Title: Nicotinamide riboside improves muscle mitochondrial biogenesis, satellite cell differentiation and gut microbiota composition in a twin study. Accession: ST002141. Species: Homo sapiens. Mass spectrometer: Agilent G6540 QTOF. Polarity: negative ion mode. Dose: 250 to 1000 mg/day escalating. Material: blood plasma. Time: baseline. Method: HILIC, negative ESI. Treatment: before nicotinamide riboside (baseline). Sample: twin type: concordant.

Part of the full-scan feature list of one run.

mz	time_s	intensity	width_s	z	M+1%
318.989	377	9.0e2	6	-	-
372.999	377	8.8e2	8	-	-
779.006	377	8.3e2	5	-	-
557.003	377	7.5e2	13	-	-
551.000	377	7.5e2	10	-	-
518.995	377	7.4e2	20	-	-
633.000	378	9.4e2	7	-	-
486.989	378	8.9e2	6	-	-
230.990	378	8.6e2	7	-	-
352.988	378	8.4e2	8	-	-
566.999	378	8.4e2	21	-	-
490.998	378	9.5e2	11	-	-
583.000	378	8.4e2	6	-	-
528.996	379	1.0e3	10	-	-
332.999	379	9.3e2	9	-	-
330.998	379	8.6e2	6	-	-
537.004	379	8.1e2	6	-	-
449.003	379	7.7e2	6	-	-
450.995	380	9.6e2	13	-	-
599.000	380	8.4e2	36	-	-
414.998	380	8.2e2	18	-	-
462.999	380	7.6e2	10	-	-
565.001	380	9.7e2	36	-	-
386.990	380	7.8e2	17	-	-
667.001	380	7.5e2	17	-	-
439.001	381	1.0e3	8	-	-
497.002	381	8.4e2	6	-	-
807.011	381	7.8e2	3	-	-
653.002	381	7.7e2	29	-	-
697.005	381	7.4e2	10	-	-
188.983	381	8.1e2	11	-	-
404.997	382	8.8e2	23	-	-
454.996	382	7.6e2	10	-	-
522.999	383	7.5e2	4	-	-
503.001	383	7.5e2	3	-	-
187.942	383	1.0e3	21	-	-
1058.001	383	9.7e2	9	-	-
291.084	383	9.3e2	7	-	-
687.007	383	8.0e2	11	-	-
467.003	383	7.7e2	7	-	-
341.000	384	8.7e2	20	-	-
338.990	384	8.0e2	11	-	-
582.993	384	7.8e2	6	-	-
302.992	384	9.3e2	16	-	-
294.990	384	9.2e2	4	-	-
614.995	384	7.5e2	9	-	-
1405.016	385	1.1e3	7	-	-
268.989	385	9.1e2	15	-	-
262.993	385	8.6e2	25	-	-
410.993	385	7.7e2	14	-	-
552.998	385	7.7e2	9	-	-
446.993	385	7.4e2	24	-	-
342.997	386	8.7e2	10	-	-
232.931	386	7.6e2	9	-	-
686.997	386	7.6e2	16	-	-
711.989	386	1.1e3	13	-	-
1382.028	386	1.0e3	7	-	-
1033.998	386	9.3e2	11	-	-
334.991	386	9.1e2	17	-	-
442.994	386	8.4e2	28	-	-
464.998	386	7.8e2	27	-	-
505.002	387	8.5e2	21	-	-
370.994	387	7.9e2	26	-	-
506.998	387	9.0e2	15	-	-
500.992	387	8.0e2	13	-	-
346.993	387	7.6e2	12	-	-
333.001	388	8.1e2	7	-	-
368.991	388	8.0e2	18	-	-
536.998	388	7.7e2	9	-	-
664.996	388	7.7e2	4	-	-
352.993	389	7.7e2	7	-	-
278.989	389	7.7e2	9	-	-
437.003	389	7.5e2	9	-	-
474.997	389	8.9e2	10	-	-
416.995	389	8.0e2	11	-	-
350.994	390	1.0e3	10	-	-
710.998	390	9.2e2	45	-	-
452.996	390	8.8e2	34	-	-
376.987	390	7.7e2	6	-	-
292.985	390	7.4e2	9	-	-
382.996	391	9.2e2	24	-	-
386.990	391	8.6e2	9	-	-
294.987	391	8.1e2	9	-	-
356.999	391	8.0e2	5	-	-
268.987	391	1.0e3	15	-	-
256.989	391	8.9e2	21	-	-
374.988	391	8.5e2	4	-	-
569.001	391	8.0e2	25	-	-
734.987	391	8.0e2	9	-	-
546.999	392	8.9e2	4	-	-
336.994	392	7.6e2	9	-	-
462.994	392	7.6e2	6	-	-
274.997	392	7.6e2	21	-	-
306.999	392	7.5e2	10	-	-
322.994	393	8.7e2	13	-	-
531.000	393	8.2e2	9	-	-
448.993	393	8.2e2	6	-	-
526.993	394	8.9e2	11	-	-
550.990	394	8.8e2	7	-	-
520.994	394	7.9e2	21	-	-
314.991	394	9.9e2	15	-	-
300.994	394	8.9e2	12	-	-
392.995	394	8.3e2	7	-	-
332.999	394	8.0e2	32	-	-
712.999	395	1.1e3	11	-	-
418.994	395	9.9e2	31	-	-
664.993	395	8.4e2	10	-	-
384.994	395	9.7e2	21	-	-
783.008	395	7.4e2	23	-	-
376.991	396	8.8e2	31	-	-
342.989	396	8.1e2	26	-	-
318.990	397	1.1e3	16	-	-
468.993	397	8.6e2	23	-	-
490.992	397	8.0e2	23	-	-
456.993	397	7.9e2	23	-	-
588.992	397	7.8e2	10	-	-
450.992	397	9.0e2	10	-	-
701.001	397	8.1e2	29	-	-
637.003	397	7.6e2	26	-	-
356.994	398	9.6e2	7	-	-
500.995	398	8.6e2	6	-	-
729.003	398	7.7e2	20	-	-
581.000	399	1.1e3	9	-	-
466.998	399	9.8e2	32	-	-
368.999	399	8.3e2	6	-	-
406.992	400	9.5e2	25	-	-
584.994	400	9.2e2	15	-	-
398.992	400	9.2e2	12	-	-
480.994	400	7.7e2	6	-	-
540.994	400	8.4e2	12	-	-
499.002	400	8.3e2	12	-	-
527.001	400	7.8e2	16	-	-
256.986	401	8.4e2	15	-	-
563.000	401	7.8e2	17	-	-
368.988	402	8.5e2	18	-	-
550.998	402	7.8e2	8	-	-
488.990	403	9.3e2	16	-	-
615.001	403	9.1e2	21	-	-
603.002	403	8.4e2	14	-	-
532.998	403	7.8e2	10	-	-
476.996	403	7.5e2	10	-	-
438.997	403	8.1e2	29	-	-
318.984	404	9.0e2	17	-	-
600.996	404	8.5e2	36	-	-
434.996	405	9.8e2	20	-	-
567.002	405	9.0e2	48	-	-
292.986	405	7.6e2	7	-	-
449.001	405	7.5e2	9	-	-
374.991	405	1.1e3	42	-	-
422.964	405	9.5e2	5	-	-
268.985	406	1.0e3	9	-	-
228.994	406	9.0e2	7	-	-
456.994	406	8.5e2	15	-	-
516.997	406	8.5e2	20	-	-
544.999	406	8.1e2	29	-	-
276.993	406	1.0e3	10	-	-
454.999	406	8.1e2	17	-	-
426.979	406	7.5e2	17	-	-
432.996	407	9.1e2	32	-	-
536.997	407	8.7e2	18	-	-
663.001	408	8.0e2	5	-	-
550.989	408	8.5e2	2	-	-
436.995	409	1.0e3	17	-	-
259.002	409	8.6e2	6	-	-
528.994	409	8.1e2	15	-	-
680.997	410	7.8e2	24	-	-
484.997	411	8.5e2	23	-	-
517.005	411	7.7e2	9	-	-
645.006	411	7.5e2	8	-	-
428.991	411	8.7e2	9	-	-
458.994	413	9.1e2	37	-	-
336.994	413	9.1e2	15	-	-
296.998	413	8.5e2	17	-	-
434.990	413	7.9e2	4	-	-
546.997	413	7.7e2	6	-	-
412.990	413	9.3e2	18	-	-
246.986	413	8.3e2	6	-	-
540.994	414	8.3e2	29	-	-
268.992	414	8.2e2	7	-	-
340.993	414	8.2e2	9	-	-
208.983	414	7.7e2	5	-	-
350.990	414	9.2e2	13	-	-
575.002	414	8.8e2	6	-	-
572.997	414	7.5e2	15	-	-
388.989	415	7.9e2	6	-	-
516.996	415	7.8e2	8	-	-
533.004	415	7.5e2	9	-	-
324.993	416	9.8e2	46	-	-
426.997	416	8.0e2	8	-	-
581.002	416	7.4e2	10	-	-
440.996	416	1.1e3	23	-	-
601.001	416	8.6e2	5	-	-
372.998	416	7.5e2	9	-	-
399.001	416	7.4e2	9	-	-
498.997	417	9.2e2	17	-	-
294.988	417	8.3e2	7	-	-
222.050	417	7.7e2	4	-	-
268.055	417	7.4e2	3	-	-
244.988	417	1.0e3	34	-	-
390.996	417	8.4e2	7	-	-
522.998	418	9.7e2	28	-	-
344.994	418	9.2e2	9	-	-
472.994	418	7.9e2	18	-	-
386.996	418	7.6e2	12	-	-
453.001	419	7.6e2	6	-	-
474.996	419	7.4e2	16	-	-
396.994	420	1.0e3	10	-	-
530.990	420	8.6e2	9	-	-
318.990	420	9.2e2	3	-	-
384.997	420	8.3e2	21	-	-
346.994	420	7.9e2	37	-	-
654.995	420	7.8e2	11	-	-
421.000	420	7.7e2	10	-	-
338.993	420	7.6e2	9	-	-
526.995	421	8.3e2	21	-	-
619.003	421	7.6e2	37	-	-
236.982	422	7.9e2	6	-	-
292.988	422	7.7e2	6	-	-
350.990	423	9.5e2	3	-	-
298.998	423	8.6e2	6	-	-
631.003	423	8.3e2	23	-	-
768.998	423	7.4e2	17	-	-
418.992	424	9.9e2	50	-	-
478.997	424	8.6e2	21	-	-
534.998	424	8.2e2	59	-	-
368.995	424	8.0e2	6	-	-
614.995	424	8.5e2	6	-	-
456.994	424	8.5e2	7	-	-
226.995	425	8.3e2	7	-	-
344.988	425	7.9e2	2	-	-
294.984	426	1.1e3	28	-	-
490.993	426	8.4e2	17	-	-
603.004	426	7.5e2	14	-	-
608.984	426	7.4e2	6	-	-
651.003	427	8.0e2	45	-	-
649.000	427	7.7e2	26	-	-
520.994	427	7.5e2	16	-	-
694.998	427	8.7e2	9	-	-
483.003	427	7.7e2	8	-	-
435.000	427	7.4e2	11	-	-
420.995	428	9.2e2	9	-	-
374.989	428	8.4e2	6	-	-
454.998	429	8.1e2	12	-	-
230.988	429	8.1e2	14	-	-
318.985	430	9.4e2	10	-	-
357.000	430	9.1e2	5	-	-
448.991	430	7.4e2	6	-	-
356.995	430	8.3e2	11	-	-
499.003	430	8.2e2	5	-	-
307.000	430	8.0e2	10	-	-
519.000	430	7.7e2	32	-	-
342.987	430	7.7e2	10	-	-
341.001	431	8.5e2	15	-	-
552.993	431	8.4e2	9	-	-
368.992	431	7.5e2	7	-	-
576.998	431	8.7e2	21	-	-
615.002	431	8.7e2	21	-	-
412.997	431	8.4e2	6	-	-
652.998	431	7.7e2	20	-	-
428.996	432	7.6e2	12	-	-
470.993	433	1.0e3	9	-	-
350.992	433	1.0e3	13	-	-
338.992	433	8.6e2	7	-	-
404.999	433	9.1e2	10	-	-
582.999	433	8.5e2	15	-	-
504.996	434	8.2e2	4	-	-
488.996	435	8.7e2	7	-	-
394.992	435	7.8e2	19	-	-
472.997	435	9.9e2	29	-	-
338.997	435	8.8e2	7	-	-
774.994	435	8.6e2	7	-	-
406.992	435	8.5e2	11	-	-
464.996	435	7.6e2	5	-	-
478.996	436	8.4e2	6	-	-
240.993	436	7.9e2	7	-	-
700.996	437	8.6e2	5	-	-
400.997	437	8.4e2	9	-	-
450.989	437	8.3e2	12	-	-
392.983	438	9.9e2	7	-	-
388.998	438	7.5e2	7	-	-
372.998	438	8.4e2	19	-	-
390.998	439	1.0e3	15	-	-
420.998	439	8.5e2	14	-	-
698.992	439	7.7e2	9	-	-
446.993	439	7.5e2	6	-	-
476.987	439	7.4e2	9	-	-
440.999	439	9.7e2	4	-	-
697.003	439	9.7e2	13	-	-
314.989	439	8.2e2	9	-	-
324.993	440	7.8e2	10	-	-
336.994	440	7.6e2	8	-	-
746.994	440	7.6e2	2	-	-
354.994	441	9.0e2	31	-	-
570.996	441	8.2e2	31	-	-
130.992	441	8.0e2	6	-	-
500.996	441	8.1e2	28	-	-
466.991	441	7.7e2	17	-	-
711.003	442	8.9e2	6	-	-
452.998	442	8.7e2	25	-	-
536.995	442	8.2e2	7	-	-
470.991	442	8.0e2	6	-	-
444.990	442	7.4e2	16	-	-
408.993	442	1.1e3	33	-	-
510.992	442	7.8e2	5	-	-
504.995	442	7.5e2	7	-	-
648.991	442	7.5e2	10	-	-
368.988	443	1.1e3	11	-	-
588.996	443	7.7e2	12	-	-
118.993	444	8.1e2	17	-	-
434.995	444	8.1e2	22	-	-
438.991	445	1.0e3	13	-	-
789.006	445	9.3e2	7	-	-
368.992	445	8.0e2	13	-	-
278.991	445	7.7e2	17	-	-
554.999	446	9.0e2	19	-	-
344.990	446	7.9e2	6	-	-
380.997	446	7.4e2	9	-	-
384.994	446	8.1e2	6	-	-
603.001	447	8.7e2	17	-	-
306.997	447	8.4e2	4	-	-
244.988	447	1.1e3	13	-	-
391.000	447	8.4e2	10	-	-
396.989	448	9.4e2	4	-	-
488.997	448	7.9e2	21	-	-
622.992	449	8.1e2	15	-	-
545.003	449	7.4e2	7	-	-
533.001	449	9.3e2	10	-	-
540.997	450	1.1e3	7	-	-
376.988	450	9.7e2	16	-	-
423.000	450	9.1e2	22	-	-
424.989	450	8.5e2	4	-	-
262.995	450	8.5e2	15	-	-
498.996	450	7.8e2	4	-	-
557.000	450	7.5e2	8	-	-
374.991	450	9.9e2	23	-	-
456.995	450	7.5e2	26	-	-
606.995	450	7.5e2	15	-	-
572.995	451	1.1e3	4	-	-
432.994	451	8.9e2	6	-	-
113.989	453	8.2e2	8	-	-
272.960	453	9.8e2	2	-	-
548.999	454	8.3e2	71	-	-
662.998	455	8.0e2	21	-	-
160.842	456	9.7e2	4	-	-
162.839	456	9.7e2	5	-	-
320.998	456	7.5e2	12	-	-
505.001	457	8.3e2	20	-	-
344.985	457	7.7e2	6	-	-
257.004	457	7.5e2	6	-	-
226.994	457	8.8e2	4	-	-
450.995	458	7.8e2	20	-	-
370.998	458	7.7e2	23	-	-
341.003	458	9.4e2	20	-	-
518.999	458	7.5e2	18	-	-
348.997	459	1.1e3	4	-	-
534.995	460	8.8e2	26	-	-
130.993	460	8.5e2	22	-	-
118.992	460	7.8e2	17	-	-
470.994	460	7.5e2	15	-	-
376.994	461	1.0e3	9	-	-
368.987	461	9.4e2	19	-	-
294.985	461	8.3e2	12	-	-
586.996	461	7.4e2	26	-	-
496.996	462	9.9e2	17	-	-
486.997	462	9.0e2	10	-	-
391.002	462	8.4e2	4	-	-
472.998	462	8.1e2	21	-	-
440.996	463	8.3e2	12	-	-
514.996	463	7.5e2	20	-	-
498.992	463	7.5e2	7	-	-
458.992	463	9.6e2	13	-	-
584.999	463	8.7e2	10	-	-
350.993	463	8.2e2	39	-	-
596.999	463	7.8e2	4	-	-
418.997	463	7.6e2	12	-	-
336.992	464	8.6e2	4	-	-
452.992	464	8.2e2	23	-	-
516.995	464	7.6e2	12	-	-
268.987	465	9.1e2	22	-	-
412.991	465	8.2e2	13	-	-
669.001	465	7.7e2	11	-	-
308.998	466	9.7e2	21	-	-
332.997	466	7.4e2	13	-	-
379.003	466	7.4e2	7	-	-
302.989	466	8.5e2	10	-	-
550.990	467	8.9e2	6	-	-
306.998	467	8.0e2	15	-	-
522.996	468	7.5e2	16	-	-
386.991	468	7.7e2	21	-	-
420.993	468	7.6e2	17	-	-
490.996	469	9.8e2	53	-	-
524.994	469	7.4e2	15	-	-
453.000	469	7.9e2	5	-	-
344.985	470	8.1e2	7	-	-
390.995	470	8.0e2	26	-	-
650.999	470	7.7e2	11	-	-
394.993	471	9.3e2	6	-	-
446.990	471	8.8e2	12	-	-
356.995	472	1.0e3	17	-	-
376.990	472	8.2e2	7	-	-
